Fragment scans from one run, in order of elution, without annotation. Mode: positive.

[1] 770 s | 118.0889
75.9360 = 0.06, 100.0097 = 0.02, 105.0392 = 0.15, 114.0433 = 0.09, 118.0851 = 1.00

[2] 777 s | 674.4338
118.0813 = 0.15, 143.0280 = 0.24, 183.0850 = 0.15, 184.0886 = 0.31, 201.0927 = 0.60, 202.0999 = 0.77, 246.0918 = 0.95, 576.3856 = 0.15, 594.4165 = 0.29, 612.4321 = 0.16, 630.4310 = 0.32, 638.4018 = 0.38, 639.4103 = 0.15, 674.4268 = 1.00

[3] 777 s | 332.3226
130.9805 = 0.38, 199.8795 = 0.38, 210.0052 = 0.36, 217.8850 = 0.59, 219.8741 = 0.58, 228.9314 = 0.42, 266.9089 = 0.62, 268.9061 = 0.39, 269.9790 = 0.50, 284.9247 = 0.51, 286.8810 = 1.00, 314.3484 = 0.36, 314.9441 = 0.39, 328.9324 = 0.56

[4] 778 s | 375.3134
176.9032 = 0.64, 213.8852 = 0.65, 217.9160 = 0.65, 230.8825 = 0.73, 235.1456 = 0.78, 251.1841 = 0.80, 256.9204 = 0.64, 287.1599 = 1.00, 288.8541 = 0.96, 307.2319 = 0.71, 328.9561 = 0.69, 330.9666 = 0.93, 349.9229 = 0.89, 353.8332 = 0.76

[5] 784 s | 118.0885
91.0555 = 0.08, 104.9466 = 0.07, 115.0509 = 0.07, 115.9639 = 0.12, 118.0866 = 1.00

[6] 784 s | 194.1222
79.0569 = 0.11, 89.0376 = 0.10, 95.0488 = 0.16, 105.0658 = 0.10, 105.0738 = 0.21, 106.0748 = 0.10, 107.0504 = 0.57, 122.0358 = 0.10, 122.0980 = 0.07, 133.0638 = 0.11, 134.0715 = 0.06, 135.0446 = 1.00, 135.0587 = 0.22, 136.0476 = 0.26

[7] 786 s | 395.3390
145.0667 = 0.38, 153.9913 = 0.38, 188.9693 = 0.45, 197.1356 = 0.49, 248.9062 = 0.45, 256.8897 = 0.50, 271.9180 = 0.65, 280.0905 = 0.32, 305.9198 = 0.45, 314.9050 = 0.32, 347.8905 = 0.55, 347.9055 = 0.47, 351.8328 = 1.00, 367.2014 = 0.50

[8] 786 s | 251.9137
91.0541 = 0.44, 133.9732 = 1.00, 133.9798 = 0.59, 148.0004 = 0.24, 151.9842 = 0.45, 156.9537 = 0.24, 159.0840 = 0.26, 173.9996 = 0.25, 187.9639 = 0.25, 193.1043 = 0.47, 195.0007 = 0.28, 212.9281 = 0.28, 226.8852 = 0.32, 248.9159 = 0.27

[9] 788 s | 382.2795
194.0015 = 0.43, 211.9374 = 0.38, 244.9348 = 0.36, 266.2847 = 0.96, 277.9227 = 0.33, 284.2903 = 1.00, 284.3104 = 0.53, 285.3022 = 0.57, 311.9467 = 0.32, 331.9002 = 0.36, 336.8876 = 0.53, 337.9169 = 0.42, 358.8190 = 0.33, 359.8268 = 0.51

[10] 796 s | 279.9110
95.0072 = 0.14, 128.0593 = 0.14, 149.0251 = 0.84, 167.0347 = 0.21, 171.0370 = 0.26, 173.0521 = 0.33, 174.0515 = 0.14, 176.9958 = 0.17, 183.0353 = 0.23, 213.0107 = 0.10, 219.0569 = 1.00, 220.0579 = 0.15, 249.9192 = 0.10, 259.8920 = 0.14

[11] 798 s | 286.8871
116.9709 = 0.43, 148.9638 = 0.31, 150.9583 = 0.28, 215.8914 = 0.31, 233.9054 = 0.35, 235.8951 = 0.51, 246.9062 = 0.38, 251.9125 = 0.39, 252.9094 = 0.54, 254.8961 = 0.32, 258.8858 = 1.00, 268.3033 = 0.25, 279.9045 = 0.36, 281.9021 = 0.29

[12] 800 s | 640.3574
124.0760 = 0.20, 140.0703 = 0.44, 161.1326 = 0.21, 188.0939 = 0.31, 230.0933 = 0.19, 294.0727 = 0.26, 337.2756 = 1.00, 338.2887 = 0.27, 556.3145 = 0.75, 557.0506 = 0.19, 557.3118 = 0.25, 569.1185 = 0.23, 622.3362 = 0.26, 622.3762 = 0.19

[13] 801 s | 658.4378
118.0882 = 0.04, 143.0275 = 0.13, 184.0934 = 0.12, 185.0945 = 0.04, 201.0938 = 0.20, 202.1010 = 0.38, 246.0909 = 1.00, 246.1134 = 0.10, 246.1286 = 0.07, 247.0942 = 0.07, 305.1291 = 0.04, 323.1502 = 0.10, 614.4288 = 0.08, 615.4321 = 0.04

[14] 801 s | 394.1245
86.0957 = 0.37, 120.9580 = 0.42, 140.9854 = 0.44, 149.0264 = 0.40, 157.0107 = 0.59, 195.1193 = 1.00, 214.9828 = 0.63, 223.1194 = 0.38, 237.1644 = 0.82, 240.9701 = 0.57, 251.1768 = 0.52, 270.1903 = 0.54, 307.0487 = 0.92, 307.2372 = 0.63

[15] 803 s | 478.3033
216.0641 = 0.02, 258.9799 = 0.02, 337.2752 = 1.00, 338.2792 = 0.22, 338.3130 = 0.02, 339.2831 = 0.02, 370.1269 = 0.02, 392.1175 = 0.02, 394.1203 = 0.11, 396.1075 = 0.02, 415.1349 = 0.02, 433.1213 = 0.03

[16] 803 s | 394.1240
107.0850 = 0.33, 118.0853 = 0.37, 125.1284 = 0.31, 142.0803 = 0.25, 147.0800 = 0.26, 168.0381 = 0.30, 199.1460 = 0.29, 220.8932 = 0.21, 227.1020 = 0.22, 278.2866 = 0.48, 328.8368 = 0.22, 347.9002 = 0.40, 377.3320 = 0.22, 394.1272 = 1.00

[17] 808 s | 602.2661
86.0985 = 0.90, 242.9347 = 0.50, 255.9423 = 0.47, 262.9474 = 0.43, 263.1595 = 0.45, 268.0014 = 0.94, 269.0052 = 0.61, 270.9251 = 0.53, 283.9971 = 0.62, 322.0123 = 1.00, 355.2168 = 0.54, 556.2048 = 0.61, 584.2307 = 0.53, 584.2570 = 0.72

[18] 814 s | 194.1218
77.0398 = 0.13, 91.0570 = 0.07, 105.0454 = 0.06, 105.0688 = 0.26, 107.0491 = 0.29, 133.0659 = 0.21, 135.0445 = 1.00, 135.0812 = 0.11, 136.0461 = 0.17, 149.9623 = 0.09, 166.9872 = 0.11, 168.9660 = 0.06, 192.1411 = 0.13, 194.1201 = 0.21

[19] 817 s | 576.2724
104.1082 = 1.00, 109.0748 = 0.21, 178.0003 = 0.26, 227.1273 = 0.21, 230.9732 = 0.22, 234.9007 = 0.27, 238.9393 = 0.22, 251.9120 = 0.33, 262.0792 = 0.22, 312.0320 = 0.34, 324.1097 = 0.22, 421.1192 = 0.22, 560.1812 = 0.25, 574.2581 = 0.38

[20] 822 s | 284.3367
228.8929 = 0.16, 233.8991 = 0.49, 238.9132 = 0.14, 246.8985 = 0.22, 251.9111 = 0.75, 252.9065 = 0.19, 253.9074 = 0.14, 256.8856 = 0.43, 256.9081 = 0.22, 258.8773 = 0.15, 261.8905 = 0.24, 261.9005 = 0.24, 265.9882 = 0.15, 279.9070 = 1.00

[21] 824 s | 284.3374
116.9712 = 0.20, 148.9631 = 0.23, 228.8984 = 0.19, 233.9012 = 0.36, 238.8801 = 0.52, 249.9168 = 0.21, 251.9097 = 1.00, 256.8899 = 0.35, 256.9136 = 0.23, 258.8951 = 0.24, 267.9095 = 0.19, 269.9131 = 0.31, 269.9206 = 0.32, 279.9060 = 0.70

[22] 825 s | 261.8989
118.9686 = 0.33, 174.0117 = 0.34, 209.8981 = 0.64, 217.9862 = 0.62, 233.8976 = 0.74, 236.8954 = 0.47, 237.8917 = 0.56, 239.8831 = 0.41, 246.9039 = 0.64, 248.9067 = 0.43, 251.9131 = 1.00, 252.9107 = 0.34, 255.8988 = 0.58, 256.8897 = 0.37

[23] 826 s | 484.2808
95.0856 = 0.05, 106.0520 = 0.13, 155.0067 = 0.05, 169.1611 = 0.05, 184.0786 = 0.06, 211.9770 = 0.05, 260.0555 = 0.10, 283.9775 = 0.05, 299.2607 = 1.00, 300.2509 = 0.11, 312.2538 = 0.11, 322.8390 = 0.05, 379.2296 = 0.19, 398.8014 = 0.05

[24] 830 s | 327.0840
118.9667 = 0.22, 152.0608 = 0.47, 152.0641 = 0.35, 233.0314 = 0.26, 246.8985 = 0.41, 246.9089 = 0.29, 251.9118 = 0.30, 252.9144 = 0.31, 261.8925 = 0.74, 263.8906 = 0.21, 264.9680 = 0.23, 276.8782 = 0.23, 279.9003 = 1.00, 281.9018 = 0.49

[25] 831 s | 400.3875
115.9644 = 0.78, 117.9597 = 0.34, 133.9747 = 0.87, 249.1334 = 0.33, 252.2687 = 0.26, 300.2897 = 1.00, 333.8399 = 0.25, 337.8344 = 0.26, 351.8738 = 0.27, 352.8450 = 0.36, 353.8363 = 0.88, 353.8737 = 0.33, 374.8762 = 0.31, 400.3877 = 0.60

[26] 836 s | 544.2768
109.1008 = 0.12, 120.9652 = 0.34, 120.9730 = 0.20, 161.1333 = 0.14, 161.9972 = 0.14, 195.0022 = 0.26, 207.9998 = 0.29, 208.0150 = 0.15, 337.2731 = 0.37, 338.2742 = 0.12, 439.2140 = 0.14, 455.0131 = 0.12, 457.2337 = 1.00, 458.2428 = 0.17

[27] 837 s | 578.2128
185.0290 = 0.06, 221.0600 = 0.05, 228.9436 = 0.07, 246.9539 = 0.06, 264.9575 = 0.06, 292.1669 = 0.05, 308.9867 = 0.06, 322.0137 = 0.06, 473.1623 = 1.00, 473.2279 = 0.06, 474.1651 = 0.25, 475.1521 = 0.29, 475.1698 = 0.28, 476.1588 = 0.16

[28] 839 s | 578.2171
104.1093 = 0.05, 205.0500 = 0.05, 228.9420 = 0.06, 247.9459 = 0.05, 264.9669 = 0.05, 293.9760 = 0.06, 322.0127 = 0.05, 473.1607 = 1.00, 473.1923 = 0.11, 473.2144 = 0.10, 474.1617 = 0.18, 475.1597 = 0.32, 476.1697 = 0.10, 578.2114 = 0.05

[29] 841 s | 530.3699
121.0767 = 0.41, 122.0779 = 0.04, 122.0850 = 0.03, 186.1011 = 0.03, 187.0883 = 0.03, 187.1043 = 0.03, 205.1005 = 0.02, 232.1096 = 0.28, 233.0961 = 0.09, 233.1176 = 0.03, 250.1199 = 1.00, 251.1214 = 0.16

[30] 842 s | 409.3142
118.0845 = 0.51, 129.0638 = 0.71, 130.0513 = 0.66, 130.0606 = 0.25, 147.0781 = 1.00, 192.0212 = 0.45, 320.8262 = 0.32, 324.8292 = 0.31, 327.8409 = 0.36, 348.8288 = 0.34, 350.8274 = 0.25, 352.8489 = 0.29, 360.8168 = 0.60, 380.0735 = 0.31

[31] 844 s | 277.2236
79.0542 = 0.16, 116.9750 = 0.27, 147.9939 = 0.26, 149.0238 = 0.60, 173.0095 = 0.28, 173.0498 = 0.16, 219.0577 = 1.00, 225.9062 = 0.18, 228.9171 = 0.40, 231.8921 = 0.21, 251.9136 = 0.24, 252.9110 = 0.40, 253.9100 = 0.42, 269.9228 = 0.22

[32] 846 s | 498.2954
115.9821 = 0.03, 184.0992 = 0.03, 199.1397 = 0.04, 273.0792 = 0.03, 313.2473 = 0.04, 313.2747 = 1.00, 313.3001 = 0.12, 313.3665 = 0.04, 314.2607 = 0.04, 314.2776 = 0.21, 314.3300 = 0.04, 319.8055 = 0.03, 457.8420 = 0.04, 496.3387 = 0.05

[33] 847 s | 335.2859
91.9635 = 0.19, 217.8862 = 0.24, 220.8857 = 0.31, 222.8884 = 0.22, 228.8786 = 0.24, 230.8732 = 0.38, 236.8766 = 0.28, 286.8846 = 0.70, 287.8856 = 0.22, 288.8799 = 1.00, 293.9201 = 0.18, 306.8895 = 0.38, 325.9189 = 0.32, 328.9644 = 0.19

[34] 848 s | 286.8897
76.9365 = 0.30, 150.9592 = 0.28, 228.8954 = 0.49, 235.8930 = 0.30, 251.9126 = 0.95, 253.9078 = 0.56, 256.8898 = 0.67, 258.8883 = 0.35, 261.8947 = 0.47, 264.8941 = 0.29, 269.9176 = 0.35, 279.9063 = 1.00, 281.9022 = 0.54, 285.3363 = 0.62

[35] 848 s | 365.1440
101.0672 = 0.39, 140.0662 = 0.40, 145.0946 = 0.48, 159.9888 = 0.39, 173.1565 = 0.40, 197.0776 = 0.39, 220.9128 = 1.00, 234.9640 = 0.39, 283.1346 = 0.44, 283.9234 = 0.44, 285.8198 = 0.43, 298.9542 = 0.43, 329.2255 = 0.46, 337.0010 = 0.40

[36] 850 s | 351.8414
103.0764 = 0.51, 111.0067 = 0.32, 149.9904 = 0.31, 167.8853 = 0.34, 219.8827 = 0.66, 230.8880 = 0.46, 251.9089 = 0.44, 269.9010 = 0.34, 286.8867 = 1.00, 288.8781 = 0.67, 305.7766 = 0.32, 347.8937 = 0.44, 350.1538 = 0.41, 350.2370 = 0.43

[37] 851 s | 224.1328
91.0537 = 0.61, 92.0574 = 0.16, 93.0702 = 0.34, 116.9735 = 0.20, 120.0528 = 0.16, 121.0658 = 1.00, 133.9758 = 0.17, 148.9617 = 0.22, 161.9661 = 0.17, 165.0555 = 0.82, 177.9584 = 0.20, 179.9829 = 0.19, 201.9742 = 0.15, 202.9772 = 0.11

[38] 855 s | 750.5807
131.0751 = 0.45, 140.0668 = 1.00, 156.0957 = 0.51, 187.0702 = 0.75, 187.0778 = 0.75, 302.0750 = 0.45, 373.7365 = 0.43, 379.0885 = 0.43, 421.0568 = 0.78, 500.8987 = 0.45, 508.4196 = 0.47, 602.1103 = 0.45, 709.5793 = 0.45, 749.0275 = 0.45

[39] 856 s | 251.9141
102.9566 = 0.30, 104.1015 = 0.23, 105.0705 = 0.25, 117.0711 = 0.23, 129.0709 = 0.24, 131.0541 = 0.23, 133.9752 = 0.50, 193.0891 = 1.00, 228.9350 = 0.22, 230.9337 = 0.23, 235.1377 = 0.22, 242.0288 = 0.36, 249.9749 = 0.26, 251.9149 = 0.26

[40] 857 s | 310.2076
149.0231 = 1.00, 149.0385 = 0.30, 150.0243 = 0.29, 163.1097 = 0.36, 219.8724 = 0.27, 219.8826 = 0.31, 220.1798 = 0.38, 220.9083 = 0.34, 226.9014 = 0.34, 228.8805 = 0.29, 247.1688 = 0.88, 248.1750 = 0.28, 286.8814 = 0.58, 288.9161 = 0.28

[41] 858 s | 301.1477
95.0826 = 0.23, 113.0580 = 0.59, 148.9581 = 0.35, 191.0554 = 0.23, 193.0772 = 0.27, 216.0398 = 0.23, 228.8864 = 0.29, 230.9011 = 0.23, 235.9000 = 0.35, 244.9084 = 0.37, 251.9145 = 1.00, 267.9179 = 0.25, 269.9211 = 0.54, 279.9084 = 0.38

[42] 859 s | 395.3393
115.9640 = 0.65, 132.9677 = 0.36, 148.9619 = 0.37, 194.1191 = 0.44, 195.0664 = 0.49, 228.8953 = 0.50, 248.9086 = 0.36, 280.1596 = 0.40, 317.8347 = 0.32, 347.8967 = 0.78, 351.8363 = 1.00, 351.8645 = 0.49, 367.1941 = 0.63, 395.3378 = 0.49

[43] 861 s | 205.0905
90.9037 = 0.03, 115.9640 = 0.04, 119.9742 = 0.04, 121.0407 = 0.08, 133.9727 = 0.06, 148.9629 = 0.04, 149.0238 = 1.00, 149.0480 = 0.06, 150.0253 = 0.11, 155.9848 = 0.03, 167.0353 = 0.12, 167.0503 = 0.06, 183.9766 = 0.04, 189.0610 = 0.04

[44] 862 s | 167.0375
106.0630 = 0.14, 121.0263 = 0.42, 122.0303 = 0.15, 135.0838 = 0.04, 137.0623 = 0.10, 138.0984 = 0.16, 149.0237 = 1.00, 149.1292 = 0.05, 149.9660 = 0.05, 149.9960 = 0.04, 150.0410 = 0.09, 152.9559 = 0.16, 167.0374 = 0.13

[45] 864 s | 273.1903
149.0339 = 0.10, 161.9816 = 0.10, 167.0867 = 0.18, 182.1069 = 0.33, 197.1325 = 0.25, 225.1241 = 0.18, 225.1363 = 0.14, 230.8996 = 0.14, 251.9027 = 0.16, 251.9134 = 0.12, 255.1749 = 1.00, 256.1851 = 0.12, 269.9256 = 0.17, 273.1866 = 0.63

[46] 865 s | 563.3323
140.0693 = 0.08, 178.1255 = 0.09, 178.1494 = 0.06, 191.0536 = 0.11, 193.9013 = 0.07, 209.8788 = 0.06, 247.1157 = 0.23, 285.1647 = 0.10, 303.1831 = 1.00, 304.1723 = 0.08, 304.1812 = 0.09, 315.1984 = 0.07, 346.9770 = 0.07, 443.7520 = 0.07

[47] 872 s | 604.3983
87.0456 = 0.04, 121.0651 = 0.11, 163.0768 = 0.20, 177.1284 = 1.00, 178.1323 = 0.15, 207.1023 = 0.37, 208.1050 = 0.07, 217.1239 = 0.09, 219.1410 = 0.10, 263.1649 = 0.77, 264.1684 = 0.10, 475.2290 = 0.20, 476.2392 = 0.06, 531.2943 = 0.10

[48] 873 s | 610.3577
95.0856 = 0.09, 109.0988 = 0.08, 133.0860 = 0.08, 204.0385 = 0.09, 268.8257 = 0.08, 337.2756 = 1.00, 337.3031 = 0.13, 337.3171 = 0.11, 379.3337 = 0.13, 387.8779 = 0.09, 472.2997 = 0.08, 552.7260 = 0.11, 607.3337 = 0.12, 608.3619 = 0.13

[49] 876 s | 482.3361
111.0405 = 0.08, 117.0661 = 0.08, 126.0882 = 0.07, 155.0121 = 0.10, 177.1048 = 0.08, 216.0693 = 0.10, 273.2082 = 0.08, 310.3147 = 0.19, 341.3068 = 1.00, 341.3496 = 0.08, 342.3014 = 0.22, 342.3129 = 0.26, 464.3112 = 0.09, 480.5150 = 0.09

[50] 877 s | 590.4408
121.0623 = 0.22, 133.0858 = 0.55, 191.0519 = 0.48, 205.0880 = 0.20, 247.2016 = 0.21, 301.1407 = 1.00, 301.1594 = 0.42, 315.1603 = 0.86, 317.1937 = 0.38, 317.2237 = 0.20, 447.2682 = 0.18, 573.3939 = 0.39, 574.4342 = 0.26, 590.4351 = 0.67

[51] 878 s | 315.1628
95.0498 = 0.32, 133.9776 = 0.32, 141.1245 = 0.36, 146.9723 = 0.36, 151.9862 = 0.33, 194.0207 = 0.33, 210.0740 = 0.43, 212.1670 = 0.32, 225.1705 = 0.32, 237.0735 = 0.33, 245.1193 = 0.32, 251.9148 = 1.00, 274.9290 = 0.54, 297.1861 = 0.35

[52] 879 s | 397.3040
74.0997 = 0.14, 115.9632 = 0.22, 133.9750 = 0.69, 135.9686 = 0.25, 137.0910 = 0.17, 172.0443 = 0.15, 195.0990 = 0.15, 351.8387 = 1.00, 352.8300 = 0.26, 352.8440 = 0.26, 353.8380 = 0.50, 379.2823 = 0.15, 393.9007 = 0.15, 395.3423 = 0.23

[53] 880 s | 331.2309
141.0954 = 0.22, 191.0258 = 0.23, 196.0774 = 0.23, 209.8699 = 0.24, 216.9927 = 0.22, 217.8877 = 0.34, 228.1852 = 0.22, 237.9050 = 0.39, 241.8515 = 0.26, 260.9948 = 0.24, 273.9146 = 0.39, 286.8842 = 0.40, 308.8935 = 0.60, 331.2261 = 1.00

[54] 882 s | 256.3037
130.1671 = 0.07, 138.1380 = 0.09, 143.1026 = 0.07, 144.1769 = 0.14, 193.0027 = 0.08, 209.0988 = 0.08, 213.0397 = 0.08, 221.0798 = 0.08, 224.0830 = 0.08, 228.8969 = 0.18, 251.8906 = 0.11, 251.9089 = 0.29, 252.9206 = 0.16, 256.3036 = 1.00

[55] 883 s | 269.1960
128.0642 = 0.16, 143.0863 = 0.12, 155.0875 = 0.08, 171.0842 = 0.38, 171.0946 = 0.13, 171.1104 = 0.11, 198.1040 = 0.10, 211.1116 = 0.11, 213.1302 = 1.00, 214.1325 = 0.09, 226.1341 = 0.13, 227.1432 = 0.63, 227.1576 = 0.31, 228.1459 = 0.09

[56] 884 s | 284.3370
148.9574 = 0.22, 228.9012 = 0.12, 229.9030 = 0.13, 233.8999 = 0.20, 233.9104 = 0.13, 235.8996 = 0.20, 238.8776 = 0.20, 248.9013 = 0.12, 251.9111 = 1.00, 254.8863 = 0.14, 256.8896 = 0.28, 261.8942 = 0.51, 269.9269 = 0.19, 279.9034 = 0.48

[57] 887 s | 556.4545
120.9583 = 0.11, 133.0860 = 0.13, 166.0062 = 0.10, 173.9935 = 0.09, 177.1120 = 0.28, 219.9749 = 0.10, 221.1376 = 0.13, 251.1211 = 0.13, 283.1752 = 0.09, 283.1844 = 0.10, 309.1947 = 0.11, 371.2292 = 1.00, 390.0884 = 0.10, 556.4595 = 0.26

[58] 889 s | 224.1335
91.0468 = 0.54, 91.0534 = 0.53, 93.0693 = 0.35, 114.9505 = 0.67, 118.0770 = 0.33, 132.9615 = 0.68, 148.9617 = 0.69, 155.9779 = 0.35, 156.9755 = 0.50, 165.0203 = 0.34, 165.0579 = 1.00, 177.9561 = 0.71, 187.9647 = 0.41, 214.0039 = 0.32

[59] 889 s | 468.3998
89.0593 = 0.41, 154.0920 = 0.11, 170.0982 = 0.12, 177.1067 = 0.18, 283.1775 = 1.00, 283.1949 = 0.17, 284.1685 = 0.11, 320.3203 = 0.16, 368.3139 = 0.11, 394.2715 = 0.11, 451.3582 = 0.16, 466.3177 = 0.19, 466.5322 = 0.13, 466.6577 = 0.16

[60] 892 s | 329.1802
107.0855 = 0.03, 116.0860 = 0.03, 118.0470 = 0.04, 123.0301 = 0.03, 153.9571 = 0.03, 173.0961 = 0.03, 209.1188 = 0.03, 241.8682 = 0.03, 249.0874 = 0.03, 257.8905 = 0.03, 259.0986 = 0.06, 271.1272 = 0.03, 281.9015 = 0.10, 329.1768 = 1.00
